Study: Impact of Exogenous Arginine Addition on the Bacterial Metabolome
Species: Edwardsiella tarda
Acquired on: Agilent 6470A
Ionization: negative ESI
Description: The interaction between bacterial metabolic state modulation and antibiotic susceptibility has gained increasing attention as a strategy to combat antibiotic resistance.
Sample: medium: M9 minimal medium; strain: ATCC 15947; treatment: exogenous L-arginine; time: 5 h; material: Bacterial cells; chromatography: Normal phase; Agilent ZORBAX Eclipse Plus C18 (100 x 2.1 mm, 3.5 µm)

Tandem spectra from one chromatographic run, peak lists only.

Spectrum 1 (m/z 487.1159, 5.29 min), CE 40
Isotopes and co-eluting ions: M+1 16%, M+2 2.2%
78.958|100.0
96.968|21.0
117.018|3.3
339.078|3.4
357.089|38.3
369.089|16.5
487.115|46.6

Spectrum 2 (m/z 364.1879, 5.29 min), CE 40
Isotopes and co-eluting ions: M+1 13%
88.039|100.0
153.128|6.6
157.135|8.4
167.083|17.1
220.914|32.7
258.714|7.1
275.140|12.9
345.943|13.4
347.920|11.6
364.189|98.5

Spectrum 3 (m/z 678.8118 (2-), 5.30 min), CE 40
96.007|3.8
113.034|6.5
119.049|7.7
124.039|5.3
127.049|9.4
128.033|7.6
144.113|14.2
146.060|4.3
153.065|10.7
167.045|6.1
176.070|9.3
184.073|5.7
184.109|13.7
203.080|4.3
210.087|4.9
218.267|24.2
274.156|4.8
291.182|6.1
303.448|3.9
628.282|6.9
634.783|10.9
656.798|54.3
657.299|33.7
657.799|9.4
670.311|7.2
678.810|100.0
680.347|5.9
772.308|4.0

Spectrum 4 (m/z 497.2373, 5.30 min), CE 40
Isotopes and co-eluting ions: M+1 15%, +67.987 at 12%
78.958|55.8
88.039|29.1
96.969|63.2
127.050|39.5
180.077|27.9
198.088|22.2
218.231|13.6
218.247|12.1
224.849|29.3
232.837|12.1
236.139|15.9
254.980|12.1
495.337|12.2
497.230|100.0

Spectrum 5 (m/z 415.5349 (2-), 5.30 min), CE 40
78.958|100.0
134.046|6.1
394.528|4.8
710.111|4.4
752.114|7.6

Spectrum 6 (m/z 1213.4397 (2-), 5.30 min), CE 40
179.777|0.6
186.075|1.6
196.059|0.7
198.040|2.6
214.071|17.9
215.076|1.1
216.050|4.1
224.158|1.3
224.180|0.8
231.020|0.6
256.082|0.7
258.061|1.2
300.072|3.1
303.349|1.3
303.383|0.9
303.474|1.3
318.082|0.8
407.862|0.7
1020.875|0.9
1113.918|1.7
1114.421|1.5
1147.440|0.8
1195.606|0.8
1204.123|0.8
1204.424|1.7
1213.440|100.0
1342.586|0.9

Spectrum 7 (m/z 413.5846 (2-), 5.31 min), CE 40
75.284|4.2
78.958|100.0
92.487|4.0
96.968|23.8
101.263|3.7
102.029|4.6
134.046|9.5
158.925|9.6
208.109|5.9
220.227|21.7
226.120|6.0
241.072|14.0
280.038|7.0
346.055|23.1
413.585|60.6
481.115|11.5
598.844|5.3

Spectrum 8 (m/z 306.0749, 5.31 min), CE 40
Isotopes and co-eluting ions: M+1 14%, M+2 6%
78.958|100.0
88.039|11.7
96.969|11.2
102.956|7.3
103.919|9.0
108.045|16.3
110.000|4.5
152.995|26.4
170.790|4.9
171.006|28.4
189.163|6.4
199.762|4.7
217.780|60.5
223.767|5.3
229.988|5.8
306.074|87.9

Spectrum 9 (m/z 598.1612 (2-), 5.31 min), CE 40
90.519|4.6
96.007|5.4
96.968|13.4
111.018|12.9
116.071|6.9
127.050|20.1
128.034|8.2
130.086|5.4
155.080|5.7
158.925|42.9
172.109|5.9
200.139|5.6
213.123|10.1
217.735|4.7
217.753|6.8
217.791|5.5
222.124|6.6
224.845|6.1
240.135|6.8
257.201|4.9
272.959|8.8
384.983|7.0
402.993|19.3
554.290|6.9
576.254|4.8
589.158|8.2
598.161|100.0
793.334|6.3

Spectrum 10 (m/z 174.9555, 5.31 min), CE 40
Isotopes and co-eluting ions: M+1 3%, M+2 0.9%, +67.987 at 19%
118.965|37.2
146.960|100.0
160.975|3.5
174.955|12.8

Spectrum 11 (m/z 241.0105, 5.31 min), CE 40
68.994|41.3
92.995|13.0
104.953|17.6
116.995|23.2
130.992|43.0
134.857|8.4
137.002|29.7
150.915|13.4
154.991|43.4
157.009|39.5
158.987|15.7
173.007|21.3
173.080|11.8
181.049|17.1
182.896|14.3
184.913|21.9
192.989|13.8
196.983|100.0
218.276|74.9
220.985|37.1

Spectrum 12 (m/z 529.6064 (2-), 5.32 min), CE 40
74.186|11.8
78.958|89.7
96.968|24.4
100.003|85.0
111.019|49.4
118.948|13.8
134.046|52.7
144.029|81.9
147.553|12.4
148.062|35.1
162.957|15.0
184.179|12.5
211.001|25.3
219.520|100.0
255.034|14.6
298.492|12.8
346.054|13.2
441.042|13.5
744.136|14.9
915.180|31.1
